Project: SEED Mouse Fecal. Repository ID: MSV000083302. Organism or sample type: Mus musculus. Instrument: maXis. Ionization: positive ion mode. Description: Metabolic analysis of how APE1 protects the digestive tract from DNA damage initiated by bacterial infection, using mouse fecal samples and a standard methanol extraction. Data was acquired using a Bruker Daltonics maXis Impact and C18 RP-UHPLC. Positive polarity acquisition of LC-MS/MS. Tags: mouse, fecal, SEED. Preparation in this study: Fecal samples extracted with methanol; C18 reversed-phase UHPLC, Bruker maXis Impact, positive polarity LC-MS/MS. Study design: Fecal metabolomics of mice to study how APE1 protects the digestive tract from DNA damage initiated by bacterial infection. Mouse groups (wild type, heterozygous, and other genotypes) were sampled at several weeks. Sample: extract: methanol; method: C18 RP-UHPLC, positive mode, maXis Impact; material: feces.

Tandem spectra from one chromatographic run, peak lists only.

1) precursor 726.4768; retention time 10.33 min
data = [(123.040,27),(137.055,16),(177.083,8),(193.079,14),(195.095,19),(197.074,15),(211.088,8),(226.946,13),(235.126,8),(237.105,12),(251.120,14),(253.098,11),(255.117,13),(295.143,9),(329.151,14),(367.166,7),(381.184,7),(425.202,8),(685.424,16),(711.449,10),(711.698,9),(711.953,12),(712.202,15),(722.963,10),(723.199,12),(723.363,7),(723.468,11),(726.477,999)]

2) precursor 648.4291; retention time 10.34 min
data = [(123.039,12),(137.053,10),(193.080,6),(195.093,5),(197.074,11),(209.073,8),(211.090,8),(223.087,8),(235.127,6),(237.104,8),(253.100,8),(255.117,7),(277.134,5),(327.135,5),(329.151,15),(341.153,7),(585.506,5),(586.507,6),(628.746,7),(631.151,8),(631.406,8),(631.656,5),(645.537,11),(646.535,7),(648.429,999)]

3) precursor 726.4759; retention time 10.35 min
data = [(123.038,12),(137.054,11),(179.064,7),(181.079,10),(193.079,8),(195.095,9),(197.074,10),(221.111,7),(226.946,11),(237.102,12),(251.118,6),(255.115,9),(267.114,7),(295.148,8),(311.145,8),(329.148,10),(369.179,7),(385.174,7),(403.188,8),(685.424,12),(686.433,7),(711.453,9),(711.699,15),(711.948,10),(722.961,6),(723.207,8),(723.454,8),(726.477,999)]

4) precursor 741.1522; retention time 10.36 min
data = [(123.041,13),(137.056,15),(158.959,8),(181.080,10),(193.080,7),(195.095,12),(197.073,18),(200.946,16),(209.073,10),(211.090,8),(223.089,8),(226.946,7),(237.105,8),(251.120,8),(267.114,8),(311.139,8),(381.182,11),(700.695,9),(722.453,9),(722.709,15),(737.479,17),(738.495,17),(739.401,8),(739.446,9),(739.565,9),(739.617,9),(741.152,999)]

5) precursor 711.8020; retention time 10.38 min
data = [(123.038,15),(137.055,12),(158.961,9),(165.047,7),(179.064,8),(181.081,13),(193.080,10),(195.094,11),(197.074,12),(200.948,20),(209.073,8),(221.109,8),(223.091,6),(226.946,10),(237.108,7),(253.137,6),(255.116,6),(271.112,7),(295.146,7),(329.148,8),(351.168,6),(367.168,6),(411.194,6),(663.446,8),(678.425,8),(678.935,7),(709.519,6),(711.803,999)]

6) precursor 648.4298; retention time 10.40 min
data = [(123.039,9),(197.074,7),(329.153,8),(645.523,7),(648.430,999)]

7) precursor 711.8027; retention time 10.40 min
data = [(123.039,17),(137.055,7),(165.046,6),(177.084,7),(179.068,6),(181.081,8),(195.097,8),(197.074,7),(200.948,17),(209.075,10),(211.092,6),(223.091,5),(226.947,8),(235.128,6),(237.105,10),(255.116,8),(267.114,6),(295.146,8),(311.144,7),(678.433,7),(678.681,6),(678.934,8),(711.802,999)]

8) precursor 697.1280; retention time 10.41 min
data = [(90.974,10),(123.040,35),(137.054,21),(158.961,13),(165.050,9),(181.080,11),(193.079,18),(195.096,19),(197.073,11),(223.090,10),(226.947,18),(237.105,17),(251.119,10),(255.116,12),(267.116,19),(369.178,10),(648.090,17),(648.430,23),(648.762,37),(649.092,20),(678.432,22),(678.685,46),(678.933,40),(679.180,29),(679.438,12),(695.317,10),(695.442,11),(697.127,999)]

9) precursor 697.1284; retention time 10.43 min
data = [(123.039,18),(137.054,15),(158.961,9),(181.081,16),(195.096,8),(197.073,11),(209.074,11),(226.946,16),(237.105,11),(255.116,9),(267.114,8),(295.143,7),(311.140,9),(329.152,6),(365.190,7),(648.099,10),(648.426,14),(648.765,15),(649.099,12),(678.430,24),(678.685,31),(678.935,28),(679.186,24),(679.442,8),(694.486,7),(695.329,8),(695.387,12),(697.128,999)]

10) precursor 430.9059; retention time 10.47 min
data = [(90.975,566),(123.040,266),(132.987,46),(137.055,85),(158.961,999),(163.068,44),(181.080,119),(184.883,48),(193.079,67),(197.074,154),(205.080,47),(209.073,182),(221.113,44),(224.097,41),(226.947,315),(255.115,90),(267.115,56),(271.111,59),(281.133,65),(295.148,40),(297.126,40),(325.115,42),(361.223,43),(367.174,54),(375.242,65),(429.239,96),(429.302,139)]

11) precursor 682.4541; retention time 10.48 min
data = [(123.039,45),(137.055,26),(158.963,14),(181.079,19),(197.075,15),(209.075,23),(221.109,16),(237.106,19),(253.101,17),(255.116,20),(271.108,14),(311.145,11),(329.153,18),(645.402,12),(645.664,12),(667.432,27),(667.682,42),(667.928,20),(668.178,13),(678.686,18),(678.935,54),(679.192,13),(679.442,43),(679.682,12),(680.452,23),(680.709,13),(680.951,15),(682.453,999)]

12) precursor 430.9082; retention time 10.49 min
data = [(90.975,698),(123.038,293),(124.048,59),(137.055,120),(158.961,999),(159.963,95),(165.050,62),(179.067,65),(181.080,186),(183.066,75),(184.888,68),(193.081,164),(197.073,79),(209.076,157),(211.090,107),(223.090,163),(226.945,506),(237.104,62),(255.115,86),(263.122,58),(267.115,101),(295.110,93),(297.158,62),(345.271,80),(373.192,94),(375.238,69),(429.212,101),(429.299,137)]

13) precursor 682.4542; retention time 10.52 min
data = [(123.040,31),(137.054,16),(164.080,7),(181.080,14),(193.081,10),(195.095,9),(197.075,13),(209.076,14),(226.950,13),(237.106,13),(255.116,13),(265.100,7),(295.145,7),(309.160,9),(323.142,7),(329.149,10),(369.179,7),(381.182,8),(645.665,8),(667.424,8),(667.675,12),(667.931,8),(678.935,17),(679.184,10),(679.447,18),(680.454,19),(680.709,8),(682.453,999)]

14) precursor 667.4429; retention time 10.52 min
data = [(90.977,7),(123.041,18),(137.055,12),(158.961,12),(179.065,7),(181.078,16),(197.075,13),(200.948,8),(209.075,8),(226.946,16),(237.107,14),(255.115,11),(267.113,8),(293.129,9),(295.146,7),(325.155,8),(329.151,14),(351.170,8),(367.166,8),(648.102,7),(648.429,10),(649.104,7),(665.300,7),(665.341,8),(665.435,7),(667.443,999)]

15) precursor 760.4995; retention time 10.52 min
data = [(123.037,16),(137.056,11),(179.062,6),(181.079,10),(195.097,8),(197.075,18),(200.950,6),(226.947,16),(235.130,6),(237.105,7),(251.121,13),(255.117,11),(327.137,6),(341.155,6),(343.165,6),(369.178,6),(381.180,6),(399.194,7),(726.230,7),(757.012,6),(757.397,7),(757.510,16),(757.612,10),(758.016,15),(758.476,13),(758.621,8),(758.979,6),(760.502,999)]

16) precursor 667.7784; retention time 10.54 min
data = [(123.039,12),(137.056,7),(158.963,9),(181.080,5),(193.080,5),(195.097,6),(197.074,5),(226.946,11),(237.105,8),(295.148,6),(665.355,7),(665.408,6),(667.778,999)]

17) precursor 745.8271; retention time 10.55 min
data = [(123.039,21),(137.056,17),(181.079,15),(195.094,14),(197.076,16),(200.947,13),(207.094,8),(223.088,9),(226.946,12),(237.103,7),(251.121,9),(253.096,8),(255.115,10),(311.137,8),(329.151,9),(336.919,12),(369.187,7),(385.174,8),(387.193,10),(725.959,10),(726.216,17),(726.464,12),(726.713,8),(742.594,9),(743.370,10),(743.425,10),(743.608,14),(745.826,999)]

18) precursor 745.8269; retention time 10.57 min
data = [(123.039,17),(137.054,12),(165.049,6),(181.082,9),(193.080,7),(195.095,7),(197.073,10),(200.949,24),(226.947,15),(237.107,9),(251.120,8),(255.118,9),(295.147,7),(311.140,9),(329.156,8),(336.923,10),(385.173,9),(387.193,6),(403.184,6),(667.778,11),(725.956,11),(726.209,7),(742.599,7),(743.393,8),(743.486,6),(743.566,7),(743.618,15),(745.827,999)]

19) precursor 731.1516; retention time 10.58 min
data = [(123.039,20),(137.054,8),(179.064,8),(181.080,14),(197.076,10),(226.947,10),(237.103,7),(255.114,7),(329.151,8),(369.179,8),(403.192,7),(427.221,7),(682.447,7),(682.796,12),(683.131,8),(714.954,14),(715.209,8),(715.457,12),(715.712,10),(727.487,11),(727.614,15),(727.988,10),(728.489,16),(728.619,10),(729.372,16),(729.512,7),(729.612,16),(731.151,999)]

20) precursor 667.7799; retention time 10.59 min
data = [(123.039,10),(181.080,5),(197.075,5),(667.780,999)]

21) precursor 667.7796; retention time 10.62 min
data = [(123.039,5),(181.081,8),(226.948,6),(667.779,999)]

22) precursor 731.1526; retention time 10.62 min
data = [(123.039,15),(181.081,9),(193.079,7),(195.095,10),(197.076,8),(211.090,7),(226.948,16),(237.107,15),(253.102,8),(255.124,7),(267.117,7),(295.150,6),(309.127,6),(329.156,11),(387.193,7),(595.500,8),(714.953,7),(715.214,11),(727.495,7),(727.608,11),(727.992,8),(728.485,10),(728.611,12),(728.997,6),(729.376,16),(729.477,8),(729.622,18),(731.152,999)]

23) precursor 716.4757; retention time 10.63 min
data = [(123.040,46),(137.054,16),(164.079,8),(179.066,10),(181.078,16),(193.081,9),(195.097,17),(197.076,13),(200.950,8),(209.075,12),(211.088,8),(221.111,9),(226.947,12),(237.104,14),(253.101,14),(255.115,9),(281.134,9),(329.151,11),(667.450,17),(667.780,46),(668.115,32),(668.448,16),(704.454,11),(713.549,15),(713.620,14),(714.602,12),(714.957,19),(716.477,999)]

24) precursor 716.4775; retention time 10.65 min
data = [(123.040,19),(137.055,12),(179.065,8),(181.080,14),(193.078,7),(195.097,13),(197.076,14),(209.077,11),(211.091,11),(226.946,10),(237.104,12),(251.124,9),(255.115,11),(311.139,8),(329.153,10),(397.174,7),(655.585,9),(667.447,12),(667.782,18),(668.117,13),(682.192,7),(713.450,7),(713.591,18),(713.979,7),(714.460,7),(714.608,9),(714.959,13),(716.478,999)]

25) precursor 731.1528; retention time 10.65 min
data = [(123.040,23),(137.055,15),(158.961,9),(181.083,19),(193.080,9),(197.075,14),(209.074,11),(226.948,13),(237.107,14),(251.125,9),(253.101,10),(255.116,14),(341.154,11),(369.182,13),(385.178,10),(693.695,8),(715.213,9),(727.459,9),(727.606,14),(728.481,14),(728.610,14),(728.649,13),(728.985,16),(729.377,21),(729.537,11),(729.585,19),(729.634,16),(731.153,999)]

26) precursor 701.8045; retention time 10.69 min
data = [(123.040,28),(137.056,18),(158.960,17),(181.081,16),(193.080,17),(197.075,24),(209.074,14),(221.115,12),(226.948,76),(253.103,14),(255.123,16),(267.113,12),(313.160,13),(329.149,14),(362.923,16),(369.183,13),(385.176,14),(681.938,28),(682.188,29),(682.440,40),(698.465,16),(698.640,25),(698.978,16),(699.331,21),(699.469,24),(699.585,30),(699.968,14),(701.803,999)]

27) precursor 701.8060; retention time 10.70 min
data = [(123.042,27),(137.054,21),(158.963,13),(181.081,24),(193.083,12),(195.098,16),(209.075,22),(211.090,16),(226.949,70),(235.129,11),(237.107,19),(253.102,13),(255.118,16),(329.154,18),(362.924,13),(385.183,14),(387.195,11),(681.951,21),(682.196,28),(682.445,24),(682.698,12),(698.473,21),(698.648,29),(698.980,20),(699.464,24),(699.604,33),(699.971,25),(701.807,999)]

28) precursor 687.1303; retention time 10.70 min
data = [(123.041,37),(137.055,26),(179.067,15),(181.079,17),(183.062,16),(193.081,20),(195.099,19),(197.077,18),(209.074,14),(223.093,14),(237.108,19),(255.117,16),(311.143,17),(329.152,27),(367.168,16),(385.182,19),(667.447,68),(667.781,48),(668.126,20),(670.939,27),(671.186,45),(671.439,28),(671.691,14),(685.347,22),(685.435,57),(685.568,57),(685.627,21),(687.132,999)]

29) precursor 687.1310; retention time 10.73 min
data = [(123.041,16),(137.057,14),(181.081,11),(193.082,9),(195.097,7),(197.077,14),(209.075,9),(226.951,9),(237.106,10),(251.122,7),(255.120,14),(329.153,11),(369.184,8),(381.184,9),(385.181,7),(399.189,7),(627.539,7),(667.448,11),(667.781,12),(668.117,8),(670.932,15),(671.188,19),(671.438,12),(671.688,10),(685.370,9),(685.432,42),(685.570,17),(687.131,999)]

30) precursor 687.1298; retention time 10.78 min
data = [(123.041,8),(137.055,7),(181.081,5),(195.097,6),(197.077,6),(237.106,5),(329.153,6),(685.358,6),(685.429,17),(685.568,8),(687.129,999)]

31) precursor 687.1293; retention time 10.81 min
data = [(123.040,7),(181.081,6),(197.075,5),(685.358,5),(685.438,17),(685.564,6),(687.129,999)]

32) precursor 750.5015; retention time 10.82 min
data = [(123.041,14),(137.055,8),(181.079,13),(183.061,8),(195.097,6),(197.074,14),(209.076,7),(211.093,9),(226.949,11),(235.128,6),(237.106,11),(255.116,13),(267.118,7),(269.134,7),(295.147,7),(313.155,7),(329.153,14),(443.219,6),(687.127,6),(718.726,6),(718.961,7),(729.965,9),(747.345,7),(747.414,7),(747.472,9),(748.009,8),(748.339,8),(750.502,999)]

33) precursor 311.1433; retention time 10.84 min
data = [(121.060,56),(123.040,166),(137.057,131),(138.063,94),(163.070,70),(165.048,58),(169.044,60),(175.032,101),(179.065,143),(180.069,56),(181.081,999),(182.088,56),(183.060,286),(195.096,102),(207.096,62),(221.113,115),(223.091,63),(235.127,55),(237.104,159),(251.122,83),(253.096,88),(253.138,157),(255.115,147),(309.125,188),(309.165,184),(311.143,181)]

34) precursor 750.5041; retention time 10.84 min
data = [(123.039,14),(137.056,8),(179.065,8),(181.082,9),(197.076,5),(209.076,7),(211.094,6),(226.950,13),(237.106,10),(253.100,10),(255.119,7),(269.134,7),(279.120,7),(325.157,6),(329.152,16),(369.182,8),(385.182,12),(387.196,5),(388.200,6),(403.186,6),(687.121,9),(719.225,5),(730.478,7),(741.708,10),(747.347,5),(747.432,6),(747.480,13),(750.504,999)]

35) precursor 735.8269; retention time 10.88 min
data = [(123.039,20),(137.056,14),(179.067,6),(181.081,14),(193.079,10),(195.099,8),(197.077,15),(209.076,9),(221.114,7),(226.947,14),(235.127,6),(251.124,6),(255.117,7),(267.120,11),(329.151,10),(367.172,7),(387.197,7),(686.797,10),(687.131,15),(687.465,16),(687.801,9),(718.472,6),(718.972,10),(725.337,6),(725.458,6),(733.377,6),(733.483,10),(735.827,999)]

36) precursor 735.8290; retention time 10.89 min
data = [(123.040,11),(137.055,12),(158.962,9),(179.064,7),(181.084,8),(197.077,12),(209.077,8),(211.093,9),(221.113,6),(223.092,6),(226.949,18),(235.129,5),(255.117,9),(267.115,6),(269.133,5),(295.151,7),(329.153,9),(341.157,5),(685.706,5),(686.802,12),(687.130,20),(687.463,17),(718.466,5),(718.718,5),(733.355,7),(733.472,7),(733.533,7),(735.828,999)]

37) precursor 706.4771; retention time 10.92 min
data = [(123.040,35),(137.055,16),(153.051,11),(158.963,16),(179.066,17),(181.081,25),(193.081,16),(197.076,30),(200.948,10),(211.093,16),(226.949,37),(235.127,11),(237.108,16),(255.117,20),(269.134,13),(329.156,27),(330.156,13),(369.188,12),(385.180,15),(403.190,16),(685.949,25),(686.206,13),(686.451,12),(686.798,51),(687.134,55),(687.464,47),(687.809,12),(706.479,999)]

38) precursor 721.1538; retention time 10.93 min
data = [(123.040,17),(137.058,10),(179.065,9),(181.083,19),(193.083,11),(197.075,21),(209.075,14),(211.091,12),(226.950,21),(235.095,8),(237.107,10),(249.107,8),(255.116,17),(329.153,21),(341.154,9),(403.194,12),(685.432,19),(685.948,11),(696.132,11),(707.714,8),(718.464,11),(718.719,17),(718.964,24),(719.214,9),(719.350,13),(719.475,11),(719.536,9),(721.154,999)]

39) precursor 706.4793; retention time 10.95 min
data = [(123.040,9),(137.056,6),(158.964,10),(181.083,8),(183.062,5),(193.082,7),(195.098,10),(197.076,10),(200.950,7),(209.076,7),(211.093,7),(221.112,6),(223.093,6),(226.949,23),(235.130,9),(237.109,6),(255.119,10),(295.147,6),(329.153,12),(383.202,6),(403.193,6),(415.192,5),(685.948,7),(686.793,17),(687.132,13),(687.467,8),(703.445,6),(706.479,999)]

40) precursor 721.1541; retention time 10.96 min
data = [(123.041,17),(137.056,8),(179.066,7),(181.081,13),(195.098,7),(197.075,11),(209.076,10),(221.113,6),(223.092,9),(226.950,8),(237.107,8),(265.099,7),(267.119,5),(323.148,6),(329.157,11),(341.153,6),(403.189,12),(413.214,6),(685.432,98),(706.141,5),(718.462,14),(718.714,20),(718.974,11),(719.216,6),(719.359,8),(719.451,9),(719.493,7),(721.154,999)]

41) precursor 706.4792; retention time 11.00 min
data = [(123.039,6),(181.081,6),(226.949,6),(706.479,999)]

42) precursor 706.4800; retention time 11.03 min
data = [(226.950,6),(706.479,999)]

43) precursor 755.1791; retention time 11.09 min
data = [(123.042,19),(137.057,11),(179.069,10),(181.082,15),(193.083,9),(195.098,13),(197.076,11),(209.075,9),(223.095,11),(226.951,12),(235.130,12),(237.108,17),(249.107,8),(251.124,9),(265.104,10),(267.117,11),(281.130,9),(325.161,11),(329.157,11),(706.144,29),(706.482,63),(706.811,48),(707.152,28),(722.475,10),(751.500,12),(753.375,10),(753.667,15),(755.179,999)]

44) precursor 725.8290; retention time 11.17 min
data = [(123.041,25),(137.057,18),(179.064,10),(181.083,14),(193.083,12),(195.098,17),(197.078,19),(209.079,16),(237.107,12),(253.099,9),(255.116,10),(329.152,10),(385.178,10),(403.190,11),(425.214,11),(685.435,91),(686.440,64),(687.435,10),(706.146,49),(706.485,29),(706.815,19),(711.219,11),(711.473,9),(722.217,12),(722.472,16),(723.373,10),(723.465,12),(725.828,999)]

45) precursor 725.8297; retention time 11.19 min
data = [(123.040,13),(137.056,6),(179.069,7),(181.084,7),(195.097,8),(197.077,8),(209.075,10),(211.092,7),(223.093,5),(237.109,8),(253.102,7),(255.114,9),(311.144,7),(325.160,6),(329.156,7),(685.434,57),(686.438,28),(687.442,5),(706.149,16),(706.484,13),(706.815,9),(711.209,5),(722.224,7),(722.728,7),(723.339,6),(723.500,5),(725.828,999)]

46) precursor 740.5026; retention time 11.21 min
data = [(123.041,25),(137.056,18),(181.082,14),(193.083,22),(195.098,14),(197.074,21),(207.098,9),(209.077,13),(211.094,11),(226.948,20),(237.108,15),(251.126,9),(253.105,13),(255.118,15),(265.100,10),(271.112,9),(295.150,9),(321.164,9),(325.161,9),(329.154,9),(397.181,10),(737.389,9),(737.498,48),(737.602,10),(737.976,10),(738.463,12),(738.513,21),(740.504,999)]

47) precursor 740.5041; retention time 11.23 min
data = [(123.040,24),(137.057,12),(177.089,10),(179.064,10),(181.081,22),(195.099,22),(197.079,16),(209.076,13),(211.093,11),(223.093,12),(237.110,20),(251.125,17),(253.102,16),(267.122,11),(311.148,14),(329.154,12),(381.188,12),(385.182,11),(397.179,10),(437.213,11),(736.987,12),(737.241,12),(737.499,30),(737.756,13),(738.361,11),(738.451,11),(738.504,21),(740.503,999)]

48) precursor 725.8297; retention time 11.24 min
data = [(123.041,9),(195.099,5),(197.078,5),(237.108,5),(329.156,5),(685.436,32),(686.438,15),(725.829,999)]

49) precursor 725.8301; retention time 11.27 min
data = [(123.040,6),(197.077,5),(685.438,25),(686.439,13),(725.830,999)]

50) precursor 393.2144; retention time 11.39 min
data = [(123.040,199),(132.987,42),(137.057,52),(163.069,51),(179.104,51),(181.085,62),(193.082,104),(195.098,75),(207.098,85),(209.078,140),(219.101,41),(223.096,121),(235.131,47),(237.109,72),(237.142,42),(249.111,41),(249.142,53),(265.102,57),(275.166,40),(277.140,73),(277.180,47),(293.135,46),(333.164,58),(333.197,53),(333.274,49),(335.184,103),(391.207,239),(393.209,999)]

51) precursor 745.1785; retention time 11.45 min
data = [(123.040,17),(137.057,19),(179.068,7),(181.083,13),(193.085,9),(195.101,8),(197.076,11),(209.079,8),(237.107,17),(255.120,10),(267.119,7),(271.114,8),(295.152,8),(329.157,11),(341.157,7),(385.181,17),(387.198,10),(403.193,7),(725.495,14),(725.830,15),(726.170,10),(741.676,11),(742.627,7),(742.669,7),(743.385,7),(743.594,7),(743.638,8),(745.177,999)]
